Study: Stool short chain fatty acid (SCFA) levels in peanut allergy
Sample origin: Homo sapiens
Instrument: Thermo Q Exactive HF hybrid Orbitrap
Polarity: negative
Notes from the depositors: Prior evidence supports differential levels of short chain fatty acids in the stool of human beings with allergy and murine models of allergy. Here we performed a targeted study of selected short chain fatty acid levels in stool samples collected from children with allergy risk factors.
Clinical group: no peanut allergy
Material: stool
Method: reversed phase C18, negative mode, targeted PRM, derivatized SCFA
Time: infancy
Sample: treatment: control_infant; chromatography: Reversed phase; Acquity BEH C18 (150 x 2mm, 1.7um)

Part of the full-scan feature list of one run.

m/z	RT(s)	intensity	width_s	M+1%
193.815	281	1.2e4	42	-
264.889	281	8.8e3	30	-
219.008	281	6.5e3	17	-
167.055	281	6.6e3	3	-
239.015	282	6.0e3	3	-
254.078	282	1.4e4	4	-
272.899	282	9.9e3	35	-
392.847	282	8.3e3	33	-
199.936	282	8.2e3	8	-
301.805	282	7.5e3	6	-
156.915	282	6.6e3	9	-
187.097	282	6.1e3	7	-
332.847	282	5.9e3	6	-
153.016	282	5.8e3	3	-
174.863	283	7.7e3	3	-
227.967	283	7.1e3	3	-
200.919	283	6.6e3	7	-
235.993	283	9.1e3	2	-
354.896	283	6.4e3	3	-
187.007	283	6.1e3	3	-
231.863	283	6.6e3	11	-
268.869	283	6.2e3	3	-
324.882	283	5.7e3	3	-
240.911	284	7.4e3	13	-
307.917	284	6.5e3	3	-
181.838	284	6.0e3	4	-
256.822	284	5.9e3	6	-
207.984	284	1.4e4	11	-
240.871	284	7.7e3	11	-
248.919	284	6.6e3	4	-
239.015	284	6.0e3	3	-
194.905	284	7.4e3	29	-
162.933	284	6.6e3	2	-
242.080	284	6.1e3	6	-
217.013	284	6.0e3	6	-
174.828	284	7.4e3	7	-
203.056	285	1.0e4	3	-
366.870	285	5.9e3	6	-
252.884	285	5.7e3	7	-
191.019	285	8.6e3	8	-
375.863	285	6.4e3	3	-
351.901	285	6.3e3	10	-
258.819	285	8.1e3	37	-
228.994	285	6.7e3	6	-
375.844	285	6.4e3	2	-
273.924	286	8.6e3	29	-
202.997	286	7.4e3	24	-
166.894	286	7.0e3	16	-
156.924	286	6.4e3	3	-
369.861	286	7.0e3	20	-
161.045	286	7.0e3	6	-
342.844	287	8.4e3	13	-
253.904	287	7.2e3	7	-
265.951	287	6.8e3	4	-
207.877	287	1.5e4	4	-
174.914	287	8.7e3	9	-
163.039	287	5.7e3	4	-
220.849	287	5.7e3	2	-
173.996	287	5.9e3	3	-
333.898	288	8.8e3	2	-
452.923	288	6.6e3	5	-
317.007	288	6.2e3	4	-
174.828	288	8.3e3	6	-
194.057	288	7.1e3	11	-
182.988	288	6.1e3	10	-
209.929	288	6.6e3	14	-
288.937	288	6.3e3	9	-
264.909	288	6.1e3	8	-
259.882	288	5.8e3	6	-
372.904	288	7.8e3	25	-
351.901	288	7.2e3	6	-
213.104	288	6.6e3	5	-
231.863	288	6.3e3	10	-
248.919	288	5.8e3	2	-
283.930	289	7.7e3	8	-
307.917	289	8.3e3	5	-
191.019	289	8.1e3	4	-
220.849	289	6.1e3	4	-
168.980	289	5.9e3	5	-
207.984	289	1.3e4	18	-
268.058	289	9.3e3	2	-
175.887	289	6.8e3	42	-
309.084	289	1.4e4	4	-
157.930	289	7.3e3	10	-
416.847	289	6.6e3	7	-
239.123	289	5.6e3	3	-
224.067	290	1.2e4	5	-
336.891	290	6.2e3	11	-
236.759	290	7.1e3	6	-
156.924	290	6.7e3	3	-
323.901	290	6.4e3	3	-
234.761	290	2.1e4	6	-
154.014	290	8.0e3	6	-
230.914	290	7.1e3	3	-
354.858	290	7.1e3	20	-
418.846	290	6.3e3	11	-
198.922	291	1.0e4	17	-
367.059	291	9.3e3	3	-
172.831	291	8.9e3	47	-
359.872	291	8.1e3	24	-
227.901	291	7.6e3	10	-
334.030	291	1.2e4	4	-
361.064	291	1.0e4	4	-
276.992	291	8.2e3	2	-
228.897	291	6.6e3	7	-
266.924	291	6.3e3	14	-
442.991	291	2.3e4	3	-
336.042	291	1.3e4	4	-
353.858	291	1.1e4	17	-
319.888	291	8.3e3	51	-
240.871	291	8.2e3	21	-
396.036	291	6.8e3	4	-
334.045	291	2.9e4	4	-
416.004	291	1.6e4	3	-
299.066	291	1.1e4	3	-
356.027	291	7.3e3	3	-
225.846	291	5.8e3	6	-
355.856	291	5.7e3	4	-
210.834	291	5.7e3	8	-
174.828	292	7.8e3	6	-
434.043	292	9.1e3	3	-
207.890	292	6.1e3	14	-
305.918	292	1.3e4	100	-
253.827	292	7.3e3	12	-
256.822	292	6.4e3	12	-
175.968	292	6.1e3	2	-
254.892	292	6.0e3	5	-
249.964	292	6.0e3	10	-
214.859	292	6.0e3	5	-
228.964	292	7.1e3	22	-
273.885	292	6.6e3	10	-
242.080	292	6.0e3	5	-
411.855	292	5.8e3	9	-
240.903	293	8.2e3	47	-
232.915	293	2.4e4	32	-
235.860	293	2.8e4	3	-
198.922	293	1.1e4	8	-
353.855	293	8.4e3	7	-
265.951	294	6.9e3	9	-
157.930	294	5.8e3	2	-
276.922	294	5.7e3	8	-
291.008	294	1.5e4	3	-
219.008	294	7.5e3	14	-
191.019	294	7.2e3	6	-
199.936	294	6.9e3	7	-
239.123	294	6.7e3	2	-
373.011	294	6.6e3	2	-
150.998	294	6.6e3	6	-
235.863	294	2.8e4	3	-
318.875	294	8.6e3	7	-
239.015	294	7.2e3	15	-
211.918	294	7.0e3	20	-
197.076	294	6.3e3	5	-
196.852	294	5.8e3	2	-
315.834	294	5.7e3	2	-
220.849	295	6.2e3	2	-
191.930	295	6.2e3	3	-
156.924	295	5.6e3	3	-
222.911	295	6.9e3	1	-
327.860	295	6.6e3	3	-
230.914	295	6.5e3	4	-
337.116	295	1.9e4	3	-
287.089	295	6.9e3	4	-
252.995	296	7.2e3	10	-
259.882	296	6.0e3	5	-
191.019	296	9.2e3	4	-
166.907	296	6.9e3	22	-
326.904	296	5.9e3	4	-
387.876	296	5.7e3	5	-
200.919	296	9.1e3	9	-
204.937	296	7.8e3	40	-
264.910	297	7.6e3	6	-
220.988	297	6.4e3	2	-
492.806	297	7.4e3	13	-
336.891	297	7.2e3	6	-
387.834	297	6.7e3	12	-
174.828	297	6.3e3	3	-
168.980	297	6.2e3	3	-
180.861	297	6.0e3	6	-
203.056	298	8.7e3	4	-
353.856	298	9.8e3	8	-
196.852	298	7.1e3	4	-
186.892	298	6.5e3	4	-
235.863	298	2.1e4	3	-
207.879	298	8.0e3	3	-
229.901	298	7.2e3	11	-
259.910	298	6.5e3	6	-
245.161	298	5.8e3	8	-
355.894	298	5.8e3	11	-
333.898	299	1.2e4	36	-
236.944	299	5.8e3	8	-
194.057	299	5.7e3	2	-
270.056	299	1.3e4	4	-
429.860	299	8.5e3	10	-
272.925	299	7.2e3	7	-
197.043	299	6.2e3	6	-
320.865	299	6.1e3	2	-
204.993	299	7.1e3	5	-
323.901	299	6.8e3	27	-
248.919	299	6.5e3	27	-
